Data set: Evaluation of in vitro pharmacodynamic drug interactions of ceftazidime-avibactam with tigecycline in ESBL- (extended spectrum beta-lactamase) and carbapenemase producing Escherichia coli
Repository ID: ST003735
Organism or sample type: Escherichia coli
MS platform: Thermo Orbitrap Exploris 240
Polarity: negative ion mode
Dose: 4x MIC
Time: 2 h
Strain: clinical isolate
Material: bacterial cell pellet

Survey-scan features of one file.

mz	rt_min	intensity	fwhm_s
256.0537	9.01	4.0e5	6
662.0614	9.01	3.3e5	8
656.9959	9.01	2.8e5	9
117.2585	9.01	2.0e5	3
92.0476	9.02	1.2e6	13
172.9580	9.02	2.4e5	9
112.9857	9.02	1.3e5	14
196.9944	9.03	5.2e5	8
472.0038	9.03	2.3e5	11
492.9907	9.03	1.8e5	8
210.0079	9.03	1.0e5	6
156.9910	9.04	3.5e5	6
731.0112	9.04	3.3e5	10
574.9932	9.04	2.4e5	14
387.1267	9.04	2.0e5	4
554.0073	9.04	1.4e5	9
651.0960	9.04	1.3e5	5
485.0033	9.05	8.1e5	21
487.0897	9.05	2.8e5	6
427.0189	9.05	2.6e5	16
381.0098	9.05	1.7e5	17
761.0124	9.05	9.9e4	6
61.9884	9.06	1.4e6	8
867.0202	9.06	1.8e5	2
170.0919	9.06	1.6e5	3
129.0058	9.06	8.3e4	9
241.0807	9.07	1.5e6	6
159.0777	9.07	1.4e6	6
405.0873	9.07	4.4e5	6
323.0839	9.07	4.2e5	6
509.0217	9.07	1.9e5	12
307.9978	9.07	1.4e5	12
293.0118	9.07	9.2e4	7
611.0405	9.07	9.0e4	8
649.0087	9.08	5.2e5	17
569.0926	9.08	1.8e5	6
470.9879	9.08	1.1e5	15
96.7575	9.08	1.0e5	4
143.9915	9.09	9.1e5	32
448.0371	9.09	8.2e4	10
140.9946	9.10	7.7e5	3
320.9971	9.10	4.2e5	27
390.0011	9.10	3.1e5	26
304.1312	9.10	1.7e5	4
225.9947	9.10	1.3e5	7
238.9940	9.10	9.1e4	16
61.0183	9.11	2.1e6	5
206.0387	9.11	1.2e5	7
297.2436	9.11	1.1e5	7
285.0262	9.11	9.6e4	9
696.0855	9.12	2.5e5	11
364.0608	9.12	1.4e5	7
687.0066	9.12	1.0e5	9
143.0238	9.12	9.6e4	4
368.0742	9.13	1.2e6	10
450.0770	9.13	1.2e6	9
286.0707	9.13	1.1e6	10
532.0798	9.13	8.0e5	9
614.0826	9.13	4.3e5	9
190.0519	9.13	2.8e5	18
203.0287	9.13	1.7e5	9
778.0881	9.13	1.7e5	8
276.9918	9.13	1.5e5	24
528.0664	9.13	1.0e5	8
267.1181	9.14	1.3e6	6
203.0643	9.14	3.7e5	10
121.0612	9.14	2.3e5	13
263.1046	9.14	2.3e5	6
266.1148	9.14	2.1e5	5
436.0614	9.14	1.8e5	10
354.0585	9.14	1.4e5	9
518.0643	9.14	1.3e5	9
449.0736	9.14	1.2e5	6
285.0674	9.14	1.0e5	8
272.0549	9.14	9.6e4	7
282.0572	9.14	9.0e4	7
200.0542	9.15	4.6e5	11
349.1215	9.15	1.1e5	6
141.0624	9.15	8.5e4	7
697.0891	9.15	7.7e4	7
207.0421	9.16	1.5e6	12
180.0231	9.16	1.1e5	11
369.0777	9.16	1.1e5	6
141.0400	9.17	4.9e5	7
137.1047	9.17	2.1e5	197
533.0833	9.17	1.2e5	7
367.0707	9.17	8.5e4	9
431.1242	9.17	8.5e4	7
118.0511	9.18	2.6e5	15
76.0315	9.18	2.6e5	13
446.0638	9.18	9.0e4	8
600.0668	9.18	8.3e4	12
140.9950	9.19	4.2e5	3
124.0518	9.19	1.5e5	8
355.1660	9.19	1.3e5	6
130.0875	9.19	8.3e4	129
223.0131	9.19	7.7e4	9
85.0295	9.20	2.1e5	6
232.0939	9.20	1.8e5	9
61.9884	9.23	1.4e6	7
121.0886	9.23	1.2e5	168
268.0707	9.23	8.5e4	6
266.0744	9.24	1.2e5	13
85.0295	9.26	2.5e5	3
269.2124	9.26	1.3e5	162
258.1824	9.27	3.2e5	7
141.0421	9.27	1.1e5	2
340.1858	9.27	7.9e4	8
140.9948	9.28	3.3e5	4
235.1215	9.28	8.7e4	21
299.0063	9.29	1.9e5	42
201.0204	9.29	8.3e4	10
179.0383	9.30	5.3e5	36
141.0402	9.30	4.5e5	8
367.0892	9.30	2.0e5	9
448.1500	9.30	9.3e4	8
253.1447	9.30	9.3e4	12
167.0327	9.30	9.0e4	9
61.9884	9.31	2.0e6	7
119.0171	9.31	6.8e5	26
141.0142	9.31	5.5e5	6
85.0296	9.31	4.6e5	6
352.2135	9.31	2.5e5	20
303.0339	9.31	1.6e5	12
688.4919	9.31	1.1e5	11
453.1258	9.31	1.0e5	6
388.9851	9.31	9.5e4	23
307.0676	9.32	3.3e5	9
251.0593	9.32	1.1e5	24
222.0304	9.33	2.9e5	13
141.0391	9.33	2.9e5	3
294.1793	9.33	1.1e5	17
323.0446	9.34	4.1e5	12
223.0273	9.34	2.0e5	21
493.0847	9.34	9.2e4	9
146.9660	9.36	5.7e5	6
141.0404	9.36	2.6e5	4
142.0206	9.38	2.1e6	4
61.0181	9.40	2.2e6	6
140.9944	9.40	2.6e5	12
235.9739	9.40	1.5e5	134
425.0587	9.40	1.0e5	11
61.9884	9.41	2.3e6	4
158.9892	9.43	7.6e4	107
156.9910	9.44	8.1e5	24
73.0296	9.44	3.7e5	36
61.0182	9.48	2.2e6	11
146.9661	9.48	2.0e6	4
129.9760	9.48	2.0e5	17
141.0388	9.48	9.4e4	3
234.9760	9.51	7.7e4	56
134.0474	9.52	9.2e4	90
141.0142	9.54	2.7e5	4
202.0265	9.56	1.1e5	130
83.0252	9.57	5.3e5	21
156.9911	9.58	8.1e5	4
140.9952	9.58	1.2e5	2
85.9997	9.58	8.0e4	136
155.0019	9.59	3.1e5	47
140.9945	9.61	1.4e5	10
141.0409	9.62	1.0e5	4
201.0257	9.63	8.4e5	142
156.9911	9.64	7.8e5	4
83.0252	9.64	5.5e5	6
141.0396	9.66	1.2e5	6
203.0233	9.67	1.2e5	44
162.9401	9.68	8.2e4	24
217.0032	9.69	6.1e5	142
61.0182	9.70	2.1e6	11
121.9442	9.70	8.0e4	33
61.0182	9.72	2.1e6	4
156.9911	9.72	7.4e5	8
119.9472	9.72	2.4e5	35
141.0407	9.72	1.0e5	4
77.0286	9.73	7.5e5	3
140.9944	9.73	1.4e5	8
83.0252	9.76	5.0e5	3
74.0248	9.76	3.6e5	3
122.0646	9.76	3.0e5	9
174.0022	9.76	8.9e4	25
89.0245	9.77	4.0e5	4
159.0026	9.77	7.9e4	7
91.0303	9.77	7.5e4	66
77.0286	9.79	1.7e6	3
122.0646	9.79	2.8e5	8
388.0745	9.79	1.2e5	18
323.0381	9.79	7.7e4	8
83.0252	9.80	5.8e5	20
74.0248	9.80	4.8e5	5
159.0318	9.80	3.9e5	7
172.9581	9.80	2.9e5	102
162.0063	9.80	2.5e5	7
106.0413	9.80	1.5e5	3
320.0478	9.80	1.5e5	17
264.1468	9.80	1.4e5	6
156.0281	9.80	1.3e5	7
293.0288	9.80	1.3e5	14
73.0296	9.81	3.7e5	20
327.1427	9.81	7.6e4	7
89.0245	9.83	4.5e5	4
148.9704	9.83	7.6e4	32
127.0014	9.84	1.2e6	22
73.0296	9.85	3.6e5	2
180.9238	9.85	1.2e5	66
145.0620	9.87	7.1e5	4
230.0396	9.87	4.5e5	7
89.0245	9.87	3.9e5	5
73.0296	9.88	3.6e5	8
227.0651	9.89	2.2e5	8
61.0182	9.90	2.0e6	7
179.0563	9.90	2.1e5	26
61.0182	9.92	2.0e6	2
156.9910	9.92	7.2e5	2
132.8680	9.96	3.8e5	31
156.9910	9.98	7.6e5	7
134.8663	9.98	1.2e5	96
125.0433	10.00	3.6e5	6
284.1366	10.02	1.4e5	6
130.9924	10.02	9.2e4	7
134.8651	10.03	1.9e5	97
61.0182	10.04	2.1e6	2
73.0296	10.05	3.8e5	7
108.0425	10.07	2.0e5	2
203.0233	10.07	1.1e5	98
242.0856	10.09	1.1e5	53
108.0425	10.11	2.2e6	3
83.0252	10.11	4.4e5	4
142.0207	10.13	4.8e5	5
156.9911	10.14	6.7e5	5
250.9818	10.14	1.5e5	43
251.0775	10.14	1.2e5	5
354.0522	10.14	7.6e4	11
160.0825	10.15	2.1e6	20
61.0182	10.15	2.0e6	7
245.0601	10.15	4.6e5	19
291.1142	10.15	1.9e5	8
154.0624	10.15	1.2e5	22
272.0488	10.15	9.7e4	9
239.0743	10.16	1.0e6	6
190.0457	10.16	7.8e5	9
166.0012	10.16	1.7e5	10
107.0392	10.16	9.6e4	7
282.0078	10.17	1.1e5	6
61.0182	10.20	2.1e6	6
127.0014	10.20	7.5e5	9
278.0007	10.20	1.2e5	33
142.0207	10.22	4.4e5	5
89.0245	10.25	3.7e5	4
156.9910	10.26	6.5e5	7
259.1301	10.26	2.0e5	6
155.0019	10.27	3.6e5	34
179.0383	10.27	1.4e5	24
61.0182	10.28	1.9e6	3
321.0497	10.29	1.3e5	9
61.0182	10.30	2.0e6	5
65.0146	10.31	1.6e5	78
61.0182	10.33	1.9e6	2
156.9911	10.34	6.4e5	11
89.0245	10.34	4.0e5	11
73.0296	10.34	3.7e5	9
106.0412	10.35	1.5e5	3
127.0014	10.36	6.8e5	21
61.0182	10.41	2.0e6	4
377.0924	10.41	9.7e4	69
232.9249	10.42	1.1e5	89
136.8634	10.42	9.8e4	67
61.0182	10.43	2.0e6	8
73.0296	10.43	3.9e5	8
264.1468	10.44	1.0e5	9
61.0183	10.47	1.9e6	3
132.8681	10.48	3.0e5	3
155.0019	10.49	3.6e5	7
131.0351	10.49	1.9e5	6
256.1305	10.50	4.2e5	7
259.1301	10.50	2.0e5	6
106.0412	10.51	2.6e5	3
65.0146	10.51	1.8e5	19
61.0182	10.52	1.9e6	5
155.0020	10.52	3.5e5	4
156.9911	10.53	6.3e5	9
116.9287	10.55	3.4e5	11
73.0296	10.56	3.6e5	2
142.0204	10.57	3.5e5	27
61.0182	10.60	1.9e6	3
73.0296	10.64	4.0e5	4
83.0252	10.64	3.1e5	12
61.0182	10.65	1.9e6	2
245.1145	10.65	1.4e5	7
156.9911	10.67	5.9e5	3
116.9287	10.71	3.0e5	6
91.0303	10.71	7.5e4	42
131.0352	10.76	2.9e5	3
156.9911	10.77	6.2e5	4
61.0182	10.78	2.0e6	3
106.0413	10.80	2.1e5	2
330.0613	10.80	1.4e5	8
73.0296	10.81	3.8e5	9
61.9879	10.81	1.3e5	2
61.0182	10.84	2.0e6	6
156.9911	10.85	5.8e5	6
131.0352	10.85	3.5e5	6
127.0015	10.88	4.9e5	7
73.0296	10.88	4.0e5	20
83.0252	10.89	3.6e5	11
131.0352	10.90	3.8e5	2
61.0182	10.93	2.0e6	4
410.5642	10.93	3.3e5	7
160.0825	10.94	6.0e5	9
156.9911	10.94	5.6e5	5
131.0352	10.95	3.8e5	8
245.1145	10.96	5.7e5	6
194.9061	10.97	5.5e5	6
134.8948	10.97	3.7e5	6
89.0245	10.98	3.5e5	7
288.1204	10.98	2.4e5	7
179.0383	10.98	1.6e5	51
65.0146	10.99	1.6e5	6
61.0182	11.00	1.9e6	3
136.8634	11.02	8.7e4	30
156.9911	11.03	5.5e5	5
249.0553	11.03	4.9e5	7
61.0182	11.04	1.9e6	3
127.0015	11.04	4.2e5	4
89.0245	11.08	3.6e5	6
276.0233	11.08	3.2e5	79
142.0204	11.08	2.5e5	28
127.0014	11.09	4.0e5	6
278.0188	11.09	1.3e5	74
155.0020	11.10	4.4e5	32
146.9661	11.11	2.3e6	6
89.0246	11.15	2.9e5	4
208.9348	11.18	1.5e5	70
210.9318	11.18	8.1e4	60
127.0014	11.19	3.6e5	19
106.0412	11.19	1.0e5	5
160.0825	11.20	7.7e5	13
272.8834	11.20	1.5e5	24
235.9538	11.20	9.3e4	8
410.0621	11.21	1.3e5	12
134.0472	11.21	8.7e4	4
61.0182	11.22	2.1e6	4
155.0019	11.25	5.3e5	13
328.0587	11.26	1.3e6	10
613.1599	11.26	4.2e5	4
344.0328	11.26	3.8e5	9
635.1421	11.26	3.3e5	6
675.1212	11.26	2.2e5	6
288.0663	11.26	1.7e5	5
657.1245	11.26	1.5e5	7
76.5199	11.26	1.3e5	6
350.0409	11.26	8.4e4	13
254.0783	11.26	7.8e4	5
61.0181	11.27	2.2e6	4
406.0024	11.27	7.9e5	4
653.1393	11.27	7.2e5	5
307.0746	11.27	5.0e5	6
272.0889	11.27	4.5e5	6
73.0296	11.27	4.4e5	9
428.0593	11.27	3.9e5	10
325.9911	11.27	1.1e5	4
332.1466	11.28	1.8e5	6
673.0982	11.28	7.6e4	6
347.0531	11.29	1.5e5	7
256.1305	11.29	1.3e5	6
693.1184	11.29	1.2e5	5
444.0333	11.29	9.8e4	9
697.1030	11.29	9.6e4	9
187.0250	11.29	8.6e4	5
61.0182	11.30	2.2e6	3
136.8918	11.30	3.6e5	11
106.0412	11.30	1.8e5	4
309.1095	11.31	1.3e5	6
194.9060	11.32	1.4e6	16
146.9661	11.32	7.3e5	3
167.8777	11.33	7.8e5	3
235.9537	11.33	7.8e4	7
158.9120	11.34	2.9e5	4
160.9116	11.34	2.6e5	4
169.8749	11.34	2.4e5	6
171.8745	11.34	2.3e5	6
169.8774	11.35	7.7e5	5
208.9347	11.35	1.5e5	6
61.0181	11.36	2.1e6	5
146.9661	11.36	7.7e5	4
146.0460	11.36	3.2e5	2
125.9005	11.36	7.9e4	12
245.0600	11.36	7.7e4	4
160.0825	11.37	6.5e5	7
156.9912	11.37	4.9e5	4
250.9817	11.37	7.5e4	6
73.5675	11.39	8.6e4	2
134.8948	11.40	1.7e6	16
231.0236	11.40	2.7e5	4
236.0404	11.40	7.9e4	4
176.8435	11.41	1.2e5	32
178.8432	11.41	1.0e5	28
744.1047	11.42	2.1e5	7
194.9971	11.43	1.7e5	5
662.6032	11.44	3.6e5	5
73.5677	11.44	3.2e5	4
